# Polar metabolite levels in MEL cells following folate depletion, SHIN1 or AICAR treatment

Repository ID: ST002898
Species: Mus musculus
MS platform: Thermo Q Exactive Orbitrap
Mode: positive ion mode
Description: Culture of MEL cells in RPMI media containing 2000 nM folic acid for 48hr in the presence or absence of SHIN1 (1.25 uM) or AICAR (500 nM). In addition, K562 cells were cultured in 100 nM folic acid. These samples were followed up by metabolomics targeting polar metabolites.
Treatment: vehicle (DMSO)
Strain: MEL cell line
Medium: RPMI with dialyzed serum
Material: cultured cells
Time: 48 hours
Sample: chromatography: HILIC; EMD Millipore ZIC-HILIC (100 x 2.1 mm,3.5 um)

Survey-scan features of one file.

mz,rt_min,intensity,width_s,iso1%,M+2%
128.034,2.08,2.4e6,7,-,-
284.088,2.08,2.3e6,12,-,-
283.056,2.10,9.4e6,6,13,-
482.361,2.10,3.9e6,16,25,-
216.050,2.10,3.7e6,10,-,-
188.056,2.10,3.0e6,16,-,-
494.325,2.10,2.5e6,16,-,-
289.103,2.11,6.1e6,16,14,-
176.056,2.13,1.4e7,7,6,-
227.066,2.13,1.3e7,14,11,-
200.056,2.13,4.8e6,9,8,-
774.635,2.13,4.3e6,58,47,14
212.067,2.13,2.3e6,9,-,-
269.186,2.13,2.3e6,9,14,-
268.066,2.13,3.5e6,6,10,14
309.127,2.15,2.6e7,7,16,4
239.103,2.15,6.4e6,7,-,-
195.040,2.15,2.7e6,7,-,-
254.087,2.18,1.6e7,6,9,9
226.180,2.18,9.6e6,7,13,-
244.191,2.18,8.1e6,9,13,-
219.050,2.18,6.8e6,9,-,-
202.071,2.18,6.0e6,10,-,-
153.066,2.18,4.5e6,9,-,-
214.071,2.18,2.5e6,14,-,-
230.066,2.20,1.2e7,10,11,-
151.050,2.20,9.6e6,7,-,-
148.061,2.20,4.6e6,7,-,-
226.082,2.20,3.0e6,10,-,-
344.228,2.20,3.0e6,6,16,-
162.076,2.20,2.9e6,10,-,-
199.072,2.22,1.2e8,7,8,1
167.045,2.22,1.4e7,9,8,-
130.050,2.22,1.1e7,7,-,-
251.176,2.22,9.9e6,9,14,-
186.040,2.22,9.3e6,7,7,-
243.098,2.22,5.9e6,9,-,-
192.087,2.22,4.9e6,9,-,-
158.045,2.22,4.0e6,9,-,-
261.061,2.22,3.8e6,6,13,-
206.066,2.22,3.6e6,20,-,-
281.098,2.22,2.4e6,5,-,-
232.045,2.22,2.3e6,7,-,-
257.077,2.23,4.6e6,9,12,-
218.066,2.25,1.8e8,7,9,1
213.051,2.25,6.5e6,10,10,19
236.077,2.25,6.0e6,9,9,16
310.249,2.25,5.3e6,7,18,-
248.077,2.25,4.5e6,17,-,-
258.059,2.25,4.3e6,9,8,-
300.202,2.25,3.7e6,5,11,-
235.093,2.25,3.6e6,7,-,-
332.098,2.25,3.5e6,6,13,-
232.082,2.25,2.5e6,36,-,-
160.061,2.25,2.4e6,9,-,-
300.119,2.25,2.5e6,7,19,-
183.077,2.27,1.4e8,7,8,1
178.071,2.27,1.3e7,9,6,-
222.097,2.27,9.6e6,7,-,-
229.082,2.27,8.9e6,10,10,-
224.056,2.27,8.3e6,9,10,-
259.093,2.27,8.0e6,8,14,-
239.149,2.27,7.9e6,7,-,-
211.108,2.27,7.0e6,9,11,-
221.066,2.27,5.9e6,16,10,-
264.108,2.27,4.7e6,6,12,-
318.130,2.27,4.2e6,6,11,-
274.092,2.27,3.7e6,7,14,-
242.077,2.27,3.4e6,9,-,-
225.051,2.27,3.2e6,11,-,-
247.093,2.27,3.2e6,13,-,-
187.071,2.27,3.0e6,13,-,-
192.160,2.27,2.5e6,9,-,-
273.108,2.27,2.5e6,9,15,-
165.066,2.27,2.5e6,9,-,-
278.087,2.28,3.9e6,23,10,-
155.082,2.30,9.1e6,10,8,-
169.061,2.30,5.5e6,16,-,-
250.092,2.30,4.8e6,18,-,-
252.108,2.30,3.6e6,13,8,-
189.087,2.30,2.8e6,17,-,-
240.108,2.30,2.6e6,23,-,-
234.097,2.30,2.4e6,17,-,-
185.056,2.32,3.7e8,12,8,1
171.040,2.32,3.2e7,12,7,-
244.082,2.32,1.7e7,13,10,-
121.003,2.32,1.3e7,12,-,-
157.025,2.32,4.9e6,12,-,-
203.055,2.34,6.3e7,13,9,-
238.092,2.34,2.8e7,13,8,-
243.048,2.34,1.1e7,12,8,-
153.030,2.34,8.7e6,12,7,-
143.034,2.34,5.9e6,13,8,-
139.014,2.34,5.0e6,12,-,-
175.060,2.34,4.7e6,13,-,-
186.053,2.34,2.4e6,12,-,-
195.123,2.39,1.3e7,16,9,-
813.685,2.42,4.2e6,73,51,-
270.109,2.44,5.1e6,16,13,-
141.066,2.46,4.1e7,13,6,-
213.087,2.46,5.8e6,29,14,-
302.098,2.49,1.2e7,15,12,-
148.077,2.49,8.0e6,12,-,-
198.088,2.49,6.7e6,14,-,-
272.088,2.49,5.3e6,16,12,-
114.092,2.49,4.8e6,10,-,-
145.050,2.49,3.4e6,14,-,-
258.109,2.49,3.2e6,24,-,-
169.134,2.49,2.4e6,16,-,-
199.072,2.51,8.3e7,12,9,1
255.061,2.51,1.3e7,15,11,2
155.045,2.51,8.9e6,10,7,-
221.053,2.51,5.5e6,13,-,-
167.045,2.51,5.4e6,14,8,-
109.040,2.51,3.8e6,12,-,-
175.072,2.51,3.8e6,12,-,-
181.061,2.51,3.2e6,13,-,-
167.082,2.51,2.5e6,13,-,-
204.051,2.51,2.4e6,13,-,-
216.050,2.54,3.6e6,24,10,-
190.071,2.54,2.7e6,22,-,-
104.071,2.56,6.1e6,13,-,-
332.331,2.56,4.3e6,34,-,-
181.026,2.56,3.6e6,10,-,-
127.087,2.58,1.1e7,12,-,-
220.082,2.58,8.4e6,14,10,-
125.071,2.58,5.5e6,16,6,-
246.097,2.58,2.9e6,16,-,-
234.061,2.61,2.4e6,14,-,-
171.077,2.63,8.5e7,6,-,-
185.092,2.63,3.0e7,17,9,-
247.109,2.63,5.8e6,17,-,-
245.077,2.63,3.5e6,24,10,-
127.045,2.63,3.4e6,10,-,-
222.040,2.63,2.4e6,16,-,-
215.103,2.66,2.7e6,42,-,-
127.050,2.70,8.7e8,13,6,-
95.024,2.70,9.5e7,11,4,-
113.035,2.70,3.4e7,13,4,-
253.093,2.70,6.7e6,7,9,-
128.047,2.70,6.4e6,13,-,-
171.077,2.73,2.2e8,6,-,-
104.034,2.73,4.1e6,10,-,-
155.118,2.73,3.2e6,14,-,-
170.045,2.75,2.3e7,10,-,-
197.129,2.75,4.9e6,16,11,-
127.056,2.75,3.6e6,11,-,-
172.080,2.77,1.8e7,11,-,-
151.097,2.77,4.8e6,14,7,-
228.048,2.80,5.4e6,17,9,-
157.097,2.80,2.3e6,16,-,-
170.045,2.82,3.9e7,10,7,1
110.024,2.82,4.8e6,14,7,-
261.108,2.82,4.3e6,33,-,-
146.045,2.82,4.2e6,9,-,-
260.077,2.82,3.2e6,39,11,-
188.056,2.85,2.8e7,16,8,-
194.081,2.85,6.8e6,11,11,-
254.087,2.85,3.1e6,10,-,-
288.083,2.85,2.9e6,13,11,-
219.050,2.85,2.5e6,10,-,-
130.086,2.85,2.3e6,21,-,-
250.092,2.85,3.4e6,13,10,-
206.066,2.89,8.8e6,14,8,-
157.061,2.92,1.7e8,7,6,1
225.087,2.92,8.0e6,16,-,-
182.093,2.92,4.7e6,20,9,-
169.097,2.92,3.7e6,14,-,-
214.099,2.92,3.7e6,14,-,-
266.104,2.92,3.6e6,8,-,-
83.060,2.94,3.2e7,6,-,-
143.045,2.94,1.4e7,13,6,-
183.040,2.94,7.3e6,26,9,-
137.071,2.94,4.2e6,17,-,-
107.024,2.94,2.9e6,13,-,-
237.048,2.94,2.6e6,23,-,-
248.077,2.94,2.5e6,23,25,-
266.087,2.94,2.4e6,24,-,-
125.035,2.96,1.5e7,13,5,-
142.061,2.96,7.0e6,11,7,-
278.087,2.96,2.3e6,24,-,-
153.030,2.99,3.9e6,14,-,-
110.035,2.99,3.2e6,11,-,-
204.051,2.99,2.9e6,14,-,-
273.108,2.99,2.3e6,24,-,-
83.061,3.01,4.6e7,9,5,-
185.056,3.01,1.6e7,14,9,-
155.082,3.04,4.3e7,17,8,-
134.081,3.04,5.8e6,16,7,-
296.098,3.04,4.6e6,20,10,-
171.040,3.04,3.5e6,14,-,-
222.061,3.04,3.4e6,21,-,-
215.067,3.06,2.9e7,24,8,-
90.055,3.06,2.7e7,7,-,-
191.067,3.06,4.9e6,16,-,-
159.040,3.06,3.7e6,14,-,-
224.067,3.06,2.7e6,26,-,-
172.061,3.06,2.5e6,30,-,-
123.055,3.08,2.3e7,11,6,-
438.105,3.08,2.3e7,5,15,3
139.050,3.08,1.3e7,13,6,-
224.077,3.08,7.5e6,14,8,-
437.109,3.08,6.0e6,4,-,-
510.127,3.08,5.4e6,7,20,2
455.132,3.08,5.1e6,5,17,1
180.077,3.08,3.7e6,11,7,-
443.061,3.08,3.0e6,7,17,-
328.050,3.08,2.9e6,13,8,1
540.138,3.08,2.4e6,9,19,-
141.102,3.11,9.5e6,14,7,-
201.087,3.13,5.9e7,16,9,1
169.061,3.13,2.6e7,10,7,-
220.082,3.13,1.4e7,19,9,-
90.055,3.16,4.0e7,10,4,-
134.045,3.16,2.5e6,9,-,-
103.047,3.18,1.1e7,9,-,-
176.056,3.18,4.5e6,26,-,-
406.116,3.18,2.8e6,10,17,-
234.097,3.20,6.4e6,24,11,78
132.066,3.20,2.5e6,16,-,-
170.093,3.20,2.4e6,16,-,-
192.087,3.23,1.7e8,13,8,1
120.066,3.23,4.4e7,16,4,-
218.083,3.23,3.5e6,11,8,-
189.087,3.23,3.0e6,21,-,-
174.076,3.23,3.0e6,13,-,-
102.055,3.25,8.4e6,17,5,-
141.066,3.25,7.8e6,14,7,-
296.061,3.25,4.3e6,11,6,-
218.066,3.25,3.1e6,21,-,-
231.098,3.27,4.7e6,31,11,-
350.125,3.30,1.3e7,9,13,2
184.108,3.30,3.2e6,14,-,-
392.100,3.30,3.1e6,11,14,-
285.072,3.30,2.8e6,23,14,-
349.129,3.30,3.4e6,7,-,-
187.072,3.35,1.1e8,14,8,1
155.045,3.35,4.2e6,14,-,-
428.157,3.35,3.2e6,9,14,-
173.056,3.35,3.2e6,11,-,-
382.115,3.35,4.3e6,16,15,-
345.110,3.37,5.4e6,13,13,-
208.082,3.37,3.0e6,23,-,-
137.035,3.37,2.7e6,13,-,-
340.105,3.37,2.6e6,11,13,-
429.103,3.42,6.3e6,15,-,-
367.103,3.42,3.2e6,14,-,-
430.099,3.44,1.4e7,15,14,2
368.100,3.44,1.3e7,14,17,-
272.061,3.44,1.1e7,17,-,-
484.164,3.44,1.0e7,12,-,-
131.082,3.44,6.3e6,23,6,-
288.119,3.44,4.7e6,17,-,-
483.168,3.44,4.6e6,14,-,-
331.081,3.44,3.5e6,14,13,-
294.099,3.44,3.3e6,10,12,-
326.125,3.47,2.0e8,14,11,2
325.129,3.47,4.9e7,14,-,-
309.099,3.47,2.6e7,14,11,2
291.088,3.47,9.0e6,14,13,-
151.060,3.47,7.8e6,10,5,-
308.103,3.47,6.4e6,12,-,-
277.073,3.47,4.4e6,14,13,-
210.061,3.47,3.3e6,19,-,-
271.064,3.47,2.9e6,17,-,-
205.082,3.47,2.9e6,24,-,-
173.042,3.47,2.3e6,19,-,-
219.098,3.49,2.2e7,34,8,1
133.050,3.49,5.3e6,13,6,-
203.067,3.49,4.0e6,16,-,-
342.134,3.51,8.3e6,13,-,-
343.131,3.54,3.5e7,13,15,2
127.087,3.54,1.4e7,24,6,-
171.040,3.54,2.6e6,14,-,-
185.092,3.56,2.2e8,18,9,1
167.082,3.56,9.8e6,18,-,-
188.056,3.56,7.8e6,17,-,-
207.074,3.56,5.1e6,18,-,-
222.097,3.56,4.7e6,18,9,-
354.120,3.58,6.9e6,9,15,-
149.071,3.58,3.6e6,14,-,-
270.114,3.61,4.4e6,13,-,-
271.110,3.65,1.9e7,13,-,-
118.123,3.65,6.0e6,6,-,-
113.071,3.68,1.1e9,16,6,-
95.061,3.68,3.1e7,14,5,-
114.068,3.68,8.1e6,10,-,-
113.067,3.73,8.4e6,11,-,-
113.040,3.73,2.5e6,4,-,-
364.088,3.75,2.4e6,17,-,-
347.061,3.75,2.3e6,19,-,-
113.074,3.77,1.1e7,6,-,-
170.081,3.77,8.4e6,16,11,-
113.076,3.77,6.2e6,6,-,-
156.077,3.77,5.8e6,20,7,-
168.066,3.84,2.9e6,11,8,-
150.076,3.87,9.9e6,24,6,-
127.050,3.87,3.7e6,19,-,-
125.071,3.87,3.3e6,14,-,-
131.034,3.87,2.5e6,9,-,-
171.077,3.89,8.5e6,20,8,-
217.082,3.92,1.9e8,17,9,-
243.098,3.92,1.1e7,17,13,-
239.064,3.92,3.2e6,16,-,-
150.113,3.92,2.7e6,14,-,-
185.056,3.92,2.7e6,19,8,-
271.093,3.96,3.4e6,17,-,-
201.051,3.99,3.8e6,23,9,-
310.113,3.99,2.4e6,19,-,-
338.108,4.01,4.2e6,27,14,4
249.108,4.04,6.6e6,24,-,-
249.072,4.06,8.1e6,19,8,2
171.040,4.06,2.3e6,34,-,-
112.051,4.08,2.4e6,7,-,-
250.092,4.11,2.3e6,33,-,-
215.103,4.13,2.7e7,27,9,1
157.097,4.13,2.5e7,24,8,-
180.087,4.16,3.6e8,33,7,1
252.108,4.16,5.2e6,19,10,4
284.061,4.16,3.0e6,28,-,-
105.063,4.20,3.0e6,14,-,-
99.055,4.20,2.8e6,14,-,-
185.100,4.20,2.4e6,19,-,-
180.095,4.23,2.4e6,11,-,-
161.056,4.25,9.1e6,14,-,-
368.136,4.27,5.0e6,14,13,-
162.076,4.27,4.4e6,40,-,-
301.103,4.27,3.6e6,19,-,-
216.098,4.27,3.5e6,29,9,-
200.120,4.27,3.0e6,27,-,-
302.071,4.28,3.1e6,14,-,-
120.066,4.30,5.9e6,21,-,-
203.053,4.30,3.6e6,14,8,-
125.071,4.37,1.0e7,11,-,-
130.050,4.37,3.5e6,21,7,-
143.082,4.39,2.6e8,18,7,-
214.119,4.39,5.3e6,33,10,-
136.062,4.39,3.5e6,14,-,-
370.135,4.46,2.5e6,20,-,-
217.082,4.56,7.8e7,16,8,1
199.072,4.56,2.0e7,16,8,-
141.114,4.56,5.2e6,18,7,-
191.067,4.56,4.6e6,16,-,-
167.045,4.56,3.5e6,17,11,-
343.064,4.56,3.0e6,54,-,-
137.035,4.56,3.0e6,16,-,-
173.092,4.58,3.0e7,13,8,-
176.114,4.58,4.6e6,7,-,-
118.066,4.63,6.7e6,103,-,-
261.108,4.63,2.7e6,21,13,-
410.110,4.68,3.2e6,16,14,-
382.079,4.68,7.5e6,13,-,-
240.072,4.70,6.7e7,17,7,3
245.027,4.70,2.5e7,26,7,2
205.035,4.70,1.4e7,18,8,-
188.056,4.70,4.2e6,16,7,-
261.001,4.70,2.9e6,26,8,9
470.095,4.72,2.0e7,16,17,-
220.118,4.72,1.4e7,30,10,-
289.056,4.72,7.3e6,14,13,2
278.087,4.72,4.8e6,18,12,1
475.051,4.72,4.6e6,18,16,5
469.099,4.73,4.8e6,14,-,-
354.103,4.73,2.9e6,29,14,6
155.045,4.80,3.0e6,21,7,-
344.045,4.82,2.3e6,30,9,-
628.175,4.84,3.7e6,13,16,-
111.081,4.84,2.9e6,7,-,-
154.098,4.84,2.3e6,17,-,-
166.087,4.87,1.0e7,10,9,-
120.081,4.87,5.1e6,16,-,-
176.114,4.91,1.6e8,17,-,-
129.105,4.91,6.2e7,17,-,-
175.111,4.91,1.2e7,16,-,-
128.102,4.91,4.7e6,16,-,-
111.081,4.91,3.3e6,10,-,-
201.087,4.94,3.5e7,37,9,-
150.076,4.99,2.7e6,27,-,-
254.125,5.10,3.1e6,17,11,6
253.117,5.10,2.3e6,17,-,-
148.061,5.13,3.1e7,50,-,-
120.066,5.20,9.2e6,26,-,-
183.077,5.20,3.0e6,17,9,-
282.119,5.25,4.3e6,23,-,-
132.102,5.27,5.4e6,7,-,-
130.159,5.27,3.2e6,20,8,-
247.093,5.30,8.7e6,23,-,-
112.059,5.34,7.7e6,7,-,-
173.092,5.39,2.9e8,17,8,-
155.082,5.39,7.3e6,19,7,-
111.055,5.46,2.0e8,14,7,-
129.066,5.46,1.4e8,16,5,-
83.060,5.46,3.6e6,14,-,-
139.119,5.54,3.7e7,19,-,-
159.077,5.61,9.7e6,14,6,5
184.072,5.61,3.1e6,14,9,-
308.098,5.63,5.2e6,26,-,-
230.114,5.63,3.3e6,17,-,-
206.054,5.63,2.8e6,16,9,-
162.076,5.73,2.7e7,7,-,-
